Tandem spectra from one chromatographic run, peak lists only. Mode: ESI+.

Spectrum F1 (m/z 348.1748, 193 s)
244.9460 40
201.1223 38
173.1276 999
148.0594 163
136.0612 772
118.0102 33
95.1164 37
86.0964 159

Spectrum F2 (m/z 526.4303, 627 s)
453.3412 999
435.3318 525
351.0266 35
336.2250 69
301.1846 28
234.1053 36
221.2716 33
217.8338 35
210.1477 76
139.0270 27
109.8808 33
100.1124 32
88.0668 37
74.0968 224

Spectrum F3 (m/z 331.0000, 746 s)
303.8507 16
176.9878 139
176.9757 18
174.9919 31
127.8575 17
100.9886 18
98.9842 999

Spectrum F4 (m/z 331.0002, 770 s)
292.1183 16
176.9887 107
174.9913 16
98.9842 999
51.0582 13

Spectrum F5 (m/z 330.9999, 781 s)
313.9166 17
291.1877 17
176.9885 109
100.9881 16
98.9841 999
67.8792 22

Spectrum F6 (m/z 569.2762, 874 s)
569.2742 334
381.1365 577
380.1278 240
339.6540 35
331.1530 999
307.9858 30
261.1120 463
260.1039 326
259.0966 135
222.2340 26
211.1302 136

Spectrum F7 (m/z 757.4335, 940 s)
757.4349 999
597.5161 46
525.2670 71
481.2406 544
480.2350 174
475.2846 180
437.2169 378
436.2072 73
431.2591 641
393.1922 245
392.1856 79
387.2340 504
349.1624 90
343.2071 349
299.1825 200
271.1513 80
227.1244 52
183.0984 56
155.0683 46
111.0416 49
86.0968 55
66.9496 195

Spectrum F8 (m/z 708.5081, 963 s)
695.9935 26
607.3895 275
572.0986 30
551.3260 814
495.2643 999
464.5071 25
439.2005 132
76.0540 21
61.9568 22
51.8987 23

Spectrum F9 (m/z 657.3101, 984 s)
657.3076 265
501.1576 211
500.1537 83
469.1724 319
468.1608 71
451.1768 229
419.1883 574
381.1360 753
380.1282 340
379.1217 71
349.1458 71
348.1380 69
347.1339 43
331.1535 999
299.1646 63
263.0367 84
261.1119 560
260.1039 230
259.0965 60
211.1299 146
67.8934 42
67.8902 42

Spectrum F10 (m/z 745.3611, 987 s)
745.3600 130
590.5115 41
589.2113 155
588.2021 114
551.5182 130
539.2248 252
469.1872 687
468.1794 454
467.1735 143
423.7464 24
419.2058 999
349.1651 622
348.1573 417
347.1498 183
299.1827 401
263.0385 43
199.0928 29
184.0722 47
155.0673 37
144.9892 20
95.0852 31

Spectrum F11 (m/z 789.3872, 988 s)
789.3925 59
583.2558 316
513.2150 759
512.2075 525
511.1963 213
469.1704 191
463.2319 983
419.1894 223
393.1909 999
392.1834 489
391.1746 197
343.2070 769
222.1521 41
199.0932 61
163.0014 47
67.0350 45

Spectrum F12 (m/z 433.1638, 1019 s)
433.1645 999
415.1529 185
389.7599 8
377.1379 64
359.1276 36
320.1891 9
297.1723 79
279.1611 18
251.9920 10
246.9879 12
228.9779 113
224.9405 9
210.9672 94
195.9670 9
192.9568 10
190.9613 13
172.9511 83
154.9410 48
136.9302 14
122.9471 9
115.0863 11
64.9172 8

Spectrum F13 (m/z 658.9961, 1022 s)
376.2467 22
252.9976 27
251.0000 14
176.9882 252
174.9914 242
156.0319 55
138.0219 12
126.0411 12
100.9885 14
98.9842 999

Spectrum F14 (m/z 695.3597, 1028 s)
613.3875 212
504.6776 27
403.2647 29
359.1664 51
352.2768 27
320.1554 61
312.2536 49
303.1276 187
276.1054 94
275.0977 999
258.0714 123
232.0907 44
169.0716 39
167.0481 35
152.0908 39
149.0372 39
146.0306 30
137.8672 32
134.0805 139
110.0270 180
67.8864 36

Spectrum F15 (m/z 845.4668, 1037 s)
845.4652 82
689.3190 168
688.3089 148
639.3349 401
569.2941 999
568.2859 607
567.2740 180
519.3117 921
475.2859 28
365.0648 82
360.7201 20
271.1517 47
183.0983 23
152.9416 20
111.0406 20
99.1257 22
70.0654 31

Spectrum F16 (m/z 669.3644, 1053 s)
669.3652 311
513.2127 485
512.2070 309
463.2318 881
451.7841 22
393.1894 935
392.1826 574
391.1747 244
375.1786 25
343.2075 999
299.1819 31
285.7591 20
271.1504 96
227.1249 29
199.0933 34
183.0983 40
169.8816 19
155.0671 42
111.0412 47
81.0626 21

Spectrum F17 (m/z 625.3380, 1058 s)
625.3383 416
469.1887 531
468.1805 267
419.2057 999
393.1727 16
349.1642 932
348.1558 528
347.1486 248
305.1378 74
304.1292 66
299.1817 693
255.1544 71
243.1207 20
227.1244 19
223.2041 19
199.0937 47
183.0986 54
155.0672 42
145.0596 13
139.0726 16
115.0864 15
111.0417 49

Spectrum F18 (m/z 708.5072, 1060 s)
663.4481 32
607.3871 257
551.3259 791
495.2638 999
439.2001 110
383.1373 14
89.0596 10
67.8864 11

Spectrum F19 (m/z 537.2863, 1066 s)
537.2874 636
511.8613 30
474.5328 23
381.1354 408
380.1278 207
349.1455 341
331.1533 752
299.1628 131
261.1121 999
260.1053 267
259.0972 205
211.1294 158
122.0810 120
101.1032 26
95.0858 30
83.9766 23
67.8903 43

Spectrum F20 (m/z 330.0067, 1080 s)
312.2892 249
294.2779 188
280.0731 96
257.0715 67
250.0641 24
244.0167 11
189.9757 11
176.9872 22
175.9945 22
174.9911 78
140.0097 12
116.9936 12
102.0549 16
98.9842 999
84.0449 17
83.0856 12
82.0136 12
67.8968 13
67.8924 18

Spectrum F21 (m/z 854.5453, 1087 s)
391.2204 18
329.8100 17
311.2567 999
285.2418 15
280.2629 55
264.0009 17
246.3068 16
216.9775 16
198.0526 23
155.0102 23
145.8912 16
62.0607 116

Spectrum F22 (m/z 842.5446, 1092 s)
752.6155 39
299.2569 999
292.9582 34
276.1087 30
268.2640 46
174.2232 36
159.9053 35
149.1763 36
81.9934 29
62.9607 39
62.0605 62

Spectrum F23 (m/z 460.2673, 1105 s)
205.0256 20
148.0036 107
147.0645 27
135.0798 300
129.0543 38
124.1284 15
119.0853 999
85.0283 14
75.0462 15
69.0340 37

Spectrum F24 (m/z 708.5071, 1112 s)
663.4457 26
607.3883 281
551.3265 771
495.2640 999
439.2016 126

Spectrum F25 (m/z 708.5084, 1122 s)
663.4427 33
607.3881 253
551.3939 13
551.3266 845
495.2641 999
439.2011 127

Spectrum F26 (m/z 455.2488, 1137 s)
437.6574 62
314.2759 999
313.2731 84
303.0226 61
256.1397 62
232.8658 58
231.0274 130
213.0161 115
92.9757 72
71.0158 59

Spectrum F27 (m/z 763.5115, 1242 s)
101.0709 999
60.0449 105
59.0609 396

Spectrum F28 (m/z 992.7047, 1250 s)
663.4424 32
607.3879 169
551.3262 698
495.2640 999
439.2014 128
312.2513 59
237.2204 17
219.2095 14
76.0396 126

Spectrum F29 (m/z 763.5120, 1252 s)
101.1071 10
101.0709 999
60.0449 102
59.0609 341

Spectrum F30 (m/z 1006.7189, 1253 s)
607.3863 197
551.3251 591
496.2646 71
495.2629 999
439.1971 103
344.2744 56
326.2664 205
159.8067 36
143.1716 38
90.0549 432
72.9570 40

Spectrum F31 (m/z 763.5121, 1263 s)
101.0709 999
60.0449 101
59.0609 365

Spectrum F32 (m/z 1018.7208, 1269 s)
682.8880 47
607.3906 157
570.9535 34
561.3809 32
551.3251 718
502.2679 33
495.2638 999
439.2007 156
330.3507 32
320.2597 37
97.1013 31
76.0395 68

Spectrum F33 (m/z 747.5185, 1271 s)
553.5280 102
551.5182 45
495.2614 23
369.3936 19
324.9854 16
297.1707 31
185.0759 163
184.0727 999
109.1014 23
95.0858 26
86.0965 29
85.0763 422
84.9377 20
67.8899 17

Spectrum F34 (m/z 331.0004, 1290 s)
176.9885 102
174.9917 56
100.9880 29
98.9842 999

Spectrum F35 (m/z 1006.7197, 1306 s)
663.4495 19
607.3885 196
551.3263 697
495.2639 999
439.2015 129
344.2782 13
326.2673 86
251.2355 14
233.2257 19
76.0396 111

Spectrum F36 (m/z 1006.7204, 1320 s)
663.4555 14
607.3901 210
551.3263 629
551.2405 20
495.2642 999
439.2014 129
344.2769 13
326.2673 93
251.2355 29
233.2270 14
152.9423 11
121.1015 13
95.0854 18
76.0396 144

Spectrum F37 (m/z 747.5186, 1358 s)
592.5322 11
551.3236 50
495.2626 51
297.1685 11
185.0760 162
184.0726 999
124.9992 14
104.1070 13
87.0999 11
86.0965 43
85.0762 833

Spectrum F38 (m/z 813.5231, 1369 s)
641.5107 35
353.3020 55
345.2410 151
327.2290 37
289.2149 213
261.2199 24
191.1422 35
186.0773 31
185.0763 137
184.0726 999
165.1266 46
151.0970 60
124.9994 25
121.1007 24
97.1013 28
95.0854 35
86.0965 44
83.0858 35
81.0702 31
71.0860 32
69.0703 45
67.0546 22

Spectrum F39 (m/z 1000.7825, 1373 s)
625.3459 11
608.3887 13
607.3889 180
553.3303 17
552.3289 23
551.3265 622
496.2658 23
495.2639 999
439.2007 128

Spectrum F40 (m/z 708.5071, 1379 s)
663.4515 35
607.3881 277
551.3262 868
495.2637 999
439.2008 127
57.0699 13

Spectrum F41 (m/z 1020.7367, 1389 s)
612.7449 16
607.3886 235
551.3260 635
495.2641 999
439.2025 138
432.4253 15
349.8759 13
341.3918 13
340.2827 94
124.8551 13
76.0396 123

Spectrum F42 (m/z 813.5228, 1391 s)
641.5128 33
353.3025 53
345.2405 142
327.2310 28
289.2148 220
261.2201 32
191.1420 40
186.0766 30
185.0763 147
184.0726 999
165.1269 41
151.0972 58
124.9995 25
99.0802 25
97.1008 20
95.0856 37
86.0966 50
83.0855 22
81.0701 42
71.0857 21
69.0702 31
66.8932 20

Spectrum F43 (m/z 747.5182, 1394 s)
551.3260 39
495.2624 47
297.1692 11
185.0763 138
184.0726 999
86.0967 47
85.0762 738
58.0656 12

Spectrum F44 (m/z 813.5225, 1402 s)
641.5109 31
353.3031 65
345.2406 151
327.2306 33
289.2149 226
261.2202 24
191.1423 49
186.0771 40
185.0762 150
184.0726 999
165.1266 51
151.0972 53
124.9993 24
121.1007 27
109.1013 29
97.1012 23
95.0855 48
86.0965 67
83.0855 23
81.0701 37
71.0859 27
69.0702 32

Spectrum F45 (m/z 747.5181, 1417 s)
592.5259 19
551.3309 34
495.2643 49
185.0761 151
184.0725 999
86.0966 49
85.0761 735

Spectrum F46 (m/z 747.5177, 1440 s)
551.3291 46
495.2654 64
185.0761 143
184.0726 999
86.0965 43
85.0762 979
81.0700 12

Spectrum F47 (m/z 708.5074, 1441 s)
663.4515 30
607.3884 257
551.3264 783
495.2639 999
439.2013 111
57.0698 11

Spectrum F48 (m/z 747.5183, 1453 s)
551.3295 45
495.2637 65
185.0760 149
184.0726 986
124.9996 22
86.0965 39
85.0762 999

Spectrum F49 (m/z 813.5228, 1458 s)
641.5060 20
363.2506 20
353.3040 35
345.2411 111
327.2308 25
289.2146 166
261.2196 16
191.1419 28
186.0770 27
185.0762 134
184.0726 999
165.1267 39
151.0973 47
124.9993 18
109.1009 22
97.1010 19
95.0855 24
86.0966 48
83.0857 27
81.0699 27
71.0858 21
69.0701 25

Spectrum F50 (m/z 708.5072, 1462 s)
663.4501 33
607.3884 256
551.3264 808
495.2639 999
439.2014 109

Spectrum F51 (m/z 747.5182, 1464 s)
551.3241 43
495.2643 60
185.0762 157
184.0726 999
124.9988 11
86.0965 44
85.0762 973
58.0656 16

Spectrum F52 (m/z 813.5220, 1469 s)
641.5073 23
363.2509 17
353.3030 43
345.2405 107
327.2296 21
289.2144 155
191.1423 33
186.0771 25
185.0759 154
184.0725 999
165.1267 33
151.0969 47
124.9992 25
109.1007 18
99.0803 18
95.0856 22
86.0966 65
83.0856 23
81.0700 25
71.0859 27
69.0702 23
67.0546 17

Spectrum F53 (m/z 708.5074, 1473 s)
663.4523 33
607.3887 251
551.3264 792
495.2639 999
439.2024 101

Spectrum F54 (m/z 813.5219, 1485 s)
641.5087 16
353.3040 33
345.2409 87
327.2308 16
289.2148 134
247.1681 13
191.1423 29
186.0763 27
185.0761 138
184.0726 999
165.1265 24
151.0971 53
124.9994 19
109.1009 13
97.1011 13
95.0857 31
86.0966 49
83.0856 16
81.0700 17
71.0857 18
69.0702 20
60.0812 16

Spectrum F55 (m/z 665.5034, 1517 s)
609.3944 47
553.3326 339
552.3295 139
551.3228 13
524.4706 14
497.2701 999
496.2672 731
495.2637 132
441.2076 203
440.2048 238
439.2014 61
393.2715 15
385.1457 20
384.1425 27
383.1375 13
306.2408 13
278.2465 50
249.2201 37
145.0601 48
106.0497 29
57.0699 36

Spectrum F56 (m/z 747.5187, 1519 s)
551.3268 27
495.2656 47
185.0761 166
184.0726 999
124.9996 13
86.0966 43
85.0762 932
60.0812 13

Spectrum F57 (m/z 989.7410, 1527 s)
551.3246 191
504.1146 37
495.2631 366
491.9361 32
439.1967 50
161.9715 29
85.0762 999

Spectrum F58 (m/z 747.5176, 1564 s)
607.3876 10
551.3247 27
495.2642 67
185.0761 119
184.0726 943
86.0964 39
85.0762 999

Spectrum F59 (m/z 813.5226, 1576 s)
641.5048 20
353.3036 28
345.2406 101
327.2298 21
289.2148 118
191.1427 32
186.0765 26
185.0762 134
184.0726 999
165.1269 24
151.0973 61
124.9994 22
109.1009 21
99.0807 14
97.1011 15
95.0858 30
86.0965 55
83.0856 16
81.0700 15
71.0861 12
69.0702 19

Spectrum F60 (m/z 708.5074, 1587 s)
663.4522 28
607.3884 273
551.3264 834
495.2639 999
439.2017 119
57.0701 15

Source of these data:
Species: Lutibacter oceani
Acquired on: Q Exactive Plus
Preparation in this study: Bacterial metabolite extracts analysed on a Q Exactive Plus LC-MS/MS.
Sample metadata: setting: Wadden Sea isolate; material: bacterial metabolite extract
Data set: microbeMASST submission MPI Bremen
